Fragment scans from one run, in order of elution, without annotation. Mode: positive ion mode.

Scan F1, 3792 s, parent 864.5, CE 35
266.1 66
337.2 74
354.3 32
422.4 43
450.3 234
451.4 78
482.3 38
510.3 182
511.4 68
521.3 124
522.4 50
553.4 31
581.4 191
582.3 77
592.4 93
598.5 36
599.5 88
600.4 33
620.4 999
621.5 384
681.4 37
694.4 538
695.4 243
722.4 116
723.5 46
751.4 98
752.4 38
765.4 599
766.5 363
767.4 67
793.4 42
819.5 32
836.4 415
837.6 198
846.5 116
847.6 66

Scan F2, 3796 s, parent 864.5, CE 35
266.1 57
337.3 67
354.3 32
422.3 42
450.3 266
451.3 42
482.3 37
510.4 159
511.4 50
521.3 145
522.3 66
581.3 229
582.4 64
592.5 74
593.6 39
598.6 44
599.5 92
609.5 34
620.4 999
621.4 391
666.4 51
680.4 65
694.4 541
695.4 237
717.4 32
722.4 137
723.5 61
751.5 55
752.5 56
765.4 571
766.4 339
767.5 51
836.5 369
837.5 233
846.5 130
847.5 79

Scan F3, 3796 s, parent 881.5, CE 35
473.7 124
663.3 251
689.1 366
765.2 154
774.4 225
816.4 999
822.2 81
826.3 81
863.9 254
864.8 254
865.6 471

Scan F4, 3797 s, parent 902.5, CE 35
775.6 26
777.5 21
803.6 48
858.6 47
859.5 23
874.5 999
875.5 375

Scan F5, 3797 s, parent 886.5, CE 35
760.5 32
788.5 59
843.6 26
859.6 999
860.6 389
861.7 49

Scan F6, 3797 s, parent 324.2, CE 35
212.1 34
268.1 999

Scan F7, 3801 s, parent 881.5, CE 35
371.9 206
447.5 324
471.5 267
619.5 273
634.5 115
656.1 90
738.4 798
806.6 790
828.0 886
844.0 999
846.3 522
852.7 661
864.3 432
865.5 576

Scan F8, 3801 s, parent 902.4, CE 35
775.5 38
803.3 36
803.9 38
858.8 41
874.5 999
875.5 335
884.5 24

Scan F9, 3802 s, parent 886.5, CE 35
760.5 34
788.5 44
789.6 25
843.6 33
859.5 999
860.6 389
861.5 62

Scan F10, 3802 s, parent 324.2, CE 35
212.1 27
268.2 999

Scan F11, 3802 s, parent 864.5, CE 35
337.1 94
338.2 57
423.3 70
450.2 276
451.3 316
510.3 96
511.3 146
521.5 67
522.4 90
523.3 85
581.4 155
582.4 208
592.4 58
599.5 69
600.4 173
620.4 488
621.4 999
622.5 209
626.4 49
694.6 300
695.5 741
696.4 265
723.5 104
724.5 49
752.3 141
753.4 82
765.3 71
766.4 816
767.5 346
768.5 81
794.4 72
836.9 68
837.5 617
838.6 211
847.5 220
848.7 87

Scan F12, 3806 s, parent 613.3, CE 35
182.1 107
188.2 88
208.2 27
238.0 66
259.2 250
265.4 55
266.2 261
285.2 388
293.2 61
302.3 28
303.2 27
309.2 44
319.2 23
329.2 70
339.1 33
355.2 226
361.1 25
369.5 21
404.4 29
417.4 115
427.3 26
432.2 588
446.9 49
455.4 25
500.3 287
523.3 36
527.7 41
528.4 313
564.9 48
566.7 21
570.3 999
581.2 35
585.2 173
590.2 24
595.5 285
596.4 218

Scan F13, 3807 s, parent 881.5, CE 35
677.2 332
680.4 178
683.7 224
723.4 117
760.3 171
766.3 571
795.3 128
845.1 999
865.7 126

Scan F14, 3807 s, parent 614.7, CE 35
182.0 90
189.1 55
238.1 42
259.2 123
260.1 71
266.1 164
267.0 97
285.1 177
286.1 137
287.2 44
293.2 80
301.9 51
355.6 138
356.4 39
417.3 97
418.4 132
432.3 86
433.3 492
434.4 44
448.5 58
456.2 52
467.1 42
469.3 34
501.2 148
502.3 65
528.7 103
529.4 105
533.1 38
539.0 34
570.1 99
571.2 999
572.3 39
586.3 90
594.4 77
596.3 205
597.4 240

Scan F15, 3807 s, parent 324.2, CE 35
212.0 30
268.1 999

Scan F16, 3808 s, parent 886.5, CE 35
746.5 23
760.6 45
788.6 52
789.5 44
843.6 24
859.6 999
860.6 571
861.6 86
869.6 20

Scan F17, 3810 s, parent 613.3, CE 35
172.1 21
182.0 41
188.2 71
231.1 20
238.1 130
259.2 267
266.0 301
285.1 563
293.1 85
302.3 38
309.4 30
319.2 46
329.2 136
339.1 25
355.2 180
361.1 34
404.0 44
417.3 145
432.2 683
447.0 24
500.4 234
502.2 26
528.3 376
539.2 21
555.5 23
567.2 31
568.4 38
570.3 999
585.3 147
595.2 178
596.4 231

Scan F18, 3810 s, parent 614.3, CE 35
188.2 53
238.4 39
239.1 61
259.1 132
260.2 116
266.1 245
267.1 113
268.0 40
285.3 391
286.2 183
294.2 48
301.0 27
302.5 47
309.0 36
329.2 37
340.3 44
355.4 133
356.1 102
382.2 27
417.2 126
418.2 157
432.2 210
433.2 614
434.2 35
455.2 40
500.8 110
501.4 198
529.3 304
556.2 46
570.4 325
571.3 999
573.7 45
586.3 63
595.0 47
596.3 170
597.3 164

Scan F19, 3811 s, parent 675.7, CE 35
225.0 120
236.9 120
255.2 255
291.6 138
314.3 229
322.9 143
355.4 355
367.0 226
370.9 481
392.9 291
399.3 272
427.4 183
440.6 277
441.3 159
473.5 376
495.3 614
499.3 364
503.6 315
514.1 614
541.3 369
551.4 109
554.3 210
559.1 155
583.5 119
585.5 449
594.0 999
611.6 220
613.2 125
629.3 295
631.1 220
639.0 193
643.7 378
656.8 201
657.6 159
658.4 327
660.9 473

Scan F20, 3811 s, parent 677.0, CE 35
200.2 247
214.9 193
227.4 318
260.2 210
269.3 255
276.6 216
325.3 470
415.3 175
424.9 157
445.6 331
467.1 630
471.2 696
481.1 178
495.1 420
515.8 288
517.3 145
530.8 430
548.2 509
567.1 371
571.7 234
572.8 165
573.4 351
576.5 425
603.4 333
605.3 176
609.8 523
615.6 378
630.6 837
639.8 147
641.1 795
644.2 547
648.4 210
655.5 288
658.2 913
659.4 999
668.0 316

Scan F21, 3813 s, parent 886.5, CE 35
745.6 21
759.6 27
787.4 61
788.4 32
815.7 28
842.6 26
858.6 999
859.7 372

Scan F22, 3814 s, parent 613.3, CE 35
182.0 77
188.0 65
238.1 61
241.5 26
259.1 214
266.0 363
285.2 483
293.2 158
294.8 28
302.1 26
319.3 63
329.3 63
339.0 25
349.3 23
355.3 324
361.3 24
404.1 53
417.2 204
432.2 650
447.3 26
455.2 33
483.4 21
500.2 253
528.3 419
568.5 62
570.2 999
577.0 46
583.6 24
585.3 90
594.5 30
595.3 331
596.3 287

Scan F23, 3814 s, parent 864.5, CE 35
266.2 77
309.3 27
337.1 80
422.2 25
450.2 252
482.3 24
500.3 39
507.4 34
510.3 204
521.2 85
528.4 28
581.4 251
592.4 65
597.3 31
599.4 100
620.4 999
652.6 23
666.3 32
668.4 29
680.5 39
694.4 564
717.7 38
722.5 89
751.5 108
765.5 640
767.4 53
793.6 27
836.5 406
846.5 168

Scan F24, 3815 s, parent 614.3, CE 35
182.1 71
188.1 38
230.8 35
259.2 118
260.1 82
266.1 210
267.1 175
285.1 273
286.1 377
293.2 110
303.1 52
329.3 64
349.3 65
355.1 59
356.3 138
406.2 39
417.3 152
418.3 78
428.9 39
432.3 171
433.3 561
500.2 62
501.3 153
524.1 43
528.3 119
529.2 347
546.6 82
547.3 39
568.0 43
568.8 47
570.6 304
571.3 999
591.3 75
596.2 249
597.4 350
600.2 40

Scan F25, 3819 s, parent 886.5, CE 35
745.6 21
759.6 29
761.4 21
787.5 68
842.6 22
858.6 999
859.6 408
868.6 21

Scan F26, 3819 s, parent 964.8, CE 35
488.2 121
705.0 145
716.5 170
929.0 187
946.3 999

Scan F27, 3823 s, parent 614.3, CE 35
182.0 166
203.2 130
239.1 144
251.0 304
265.9 144
267.4 144
273.2 140
285.1 146
286.2 195
316.3 233
323.2 186
327.4 212
356.4 172
376.9 236
403.2 243
410.2 176
419.8 164
432.0 320
433.2 552
448.1 149
484.4 186
500.1 144
505.1 230
509.1 204
529.1 237
543.0 155
550.5 225
556.6 142
568.7 279
570.6 209
571.3 524
572.2 186
578.1 223
595.0 155
596.4 999
597.4 799

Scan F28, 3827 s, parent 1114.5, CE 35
447.4 41
509.2 41
510.4 29
527.3 29
537.2 48
555.3 100
650.3 43
668.4 62
672.3 104
700.4 173
746.5 47
768.7 32
769.3 126
797.2 128
809.4 55
815.4 999
836.3 85
854.4 73
883.5 25
886.5 72
910.4 99
928.4 246
938.5 25
955.4 356
965.3 60
967.4 26
983.4 873
999.5 40
1001.4 125
1052.6 27
1068.4 66
1069.5 45
1070.7 102
1078.4 31
1086.4 419
1096.5 893

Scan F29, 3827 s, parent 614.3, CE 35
188.2 147
305.6 157
307.4 194
316.4 130
320.2 164
323.2 122
331.4 344
370.2 261
376.2 280
381.2 258
400.1 235
404.9 352
433.1 184
434.0 233
455.3 197
473.8 126
501.3 213
506.2 133
522.7 274
534.6 132
538.8 148
544.5 173
547.0 206
552.1 149
553.9 680
555.5 409
569.5 151
571.0 497
576.2 117
577.9 256
584.5 162
586.3 95
595.5 742
596.5 999
597.6 109
605.6 204

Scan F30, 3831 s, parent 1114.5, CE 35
447.2 44
509.0 24
537.4 24
555.2 64
560.2 33
650.3 53
668.2 61
672.4 67
700.3 258
717.6 27
723.3 61
741.4 25
746.4 24
769.2 156
797.3 182
809.2 64
815.4 926
836.4 67
854.3 117
886.2 66
910.4 116
928.5 172
954.4 39
955.4 246
965.4 55
972.4 38
983.4 654
999.4 25
1001.4 88
1051.3 26
1068.4 72
1069.5 50
1070.5 156
1078.4 36
1086.4 387
1096.4 999

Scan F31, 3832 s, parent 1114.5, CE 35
447.3 59
555.2 60
668.4 62
700.2 107
701.3 55
702.5 43
723.3 67
746.5 52
769.3 149
797.2 178
798.3 66
809.4 106
815.3 999
816.3 447
836.3 75
854.3 98
910.3 116
928.3 180
929.4 96
938.3 48
955.4 268
956.4 182
965.6 60
983.3 675
984.3 423
1000.4 43
1001.4 57
1002.4 55
1068.4 78
1069.5 106
1070.5 138
1071.6 129
1086.5 337
1087.4 206
1096.4 883
1097.4 558

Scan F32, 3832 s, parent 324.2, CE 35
212.1 34
268.1 999

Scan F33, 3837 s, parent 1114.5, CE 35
447.3 44
537.1 30
555.1 46
560.2 29
622.2 25
623.2 41
650.3 26
668.2 70
672.3 42
695.4 28
700.3 186
723.3 52
741.0 25
746.4 51
769.3 98
797.2 170
809.4 84
815.4 753
836.3 67
854.3 32
861.2 29
886.3 37
910.2 96
928.3 208
955.4 251
965.4 57
972.4 32
973.5 26
983.3 674
999.3 31
1001.4 33
1068.4 96
1069.2 31
1070.6 148
1086.6 350
1096.5 999

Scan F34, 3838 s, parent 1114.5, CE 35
537.2 65
555.3 70
668.4 71
672.4 56
700.3 177
701.4 96
724.3 56
746.3 60
769.3 144
770.3 62
797.3 185
798.3 55
809.3 115
810.4 58
815.4 999
816.4 503
836.5 63
854.3 90
910.4 102
911.5 63
928.4 140
929.4 100
955.6 204
956.6 146
983.4 666
984.5 423
1001.3 97
1002.5 72
1068.4 79
1069.6 88
1070.6 176
1071.4 106
1086.4 254
1087.5 266
1096.5 760
1097.4 630

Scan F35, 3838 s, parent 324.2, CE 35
212.0 33
268.1 999
306.0 22

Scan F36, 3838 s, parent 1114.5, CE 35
561.2 53
669.4 72
700.3 64
701.4 150
769.3 72
770.3 91
797.3 65
798.3 132
799.3 56
809.0 79
810.1 92
815.7 362
816.4 705
817.4 289
837.5 54
855.4 94
887.4 54
911.3 122
928.8 80
929.4 167
930.4 57
939.3 56
955.5 75
956.5 137
957.5 89
983.6 243
984.4 802
985.4 290
1000.4 57
1069.5 114
1070.3 92
1071.5 188
1087.4 298
1088.5 181
1097.4 999
1098.4 770

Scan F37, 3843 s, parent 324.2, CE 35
212.1 27
268.1 999

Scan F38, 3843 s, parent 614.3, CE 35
183.1 228
187.2 279
294.4 497
295.3 229
305.2 260
308.3 353
321.0 165
323.1 718
368.1 182
381.2 264
396.9 271
419.4 172
430.8 206
459.2 260
469.6 305
507.0 245
513.2 284
514.3 296
519.7 186
526.2 209
527.0 369
546.7 679
547.4 357
563.8 173
566.0 223
568.2 550
570.5 268
571.4 264
574.7 165
577.9 388
582.7 236
590.9 428
596.1 999
606.1 214
609.9 415
614.5 181

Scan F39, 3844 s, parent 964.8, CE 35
548.5 999
760.0 798
834.6 461
868.2 469
921.4 530
946.8 420

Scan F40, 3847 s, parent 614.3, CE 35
198.2 121
263.2 185
267.2 108
268.2 117
292.3 126
301.0 138
304.9 108
313.1 185
359.5 234
369.3 134
382.2 279
383.8 149
385.3 213
426.3 130
433.5 370
440.1 138
456.6 296
457.4 517
474.4 160
480.6 149
507.2 147
525.3 114
545.0 78
551.1 165
552.6 360
556.0 82
561.5 99
566.1 112
567.5 86
568.2 397
570.1 287
573.1 183
578.9 227
583.0 160
595.8 999
596.7 598

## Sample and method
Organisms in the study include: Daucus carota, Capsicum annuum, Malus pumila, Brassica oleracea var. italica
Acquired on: LTQ-FT (Thermo Fisher Scientific)
This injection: tissue: peeled fruit; isolate: KDRI2022_SE62_KP011; organism: Citrus sinensis
Data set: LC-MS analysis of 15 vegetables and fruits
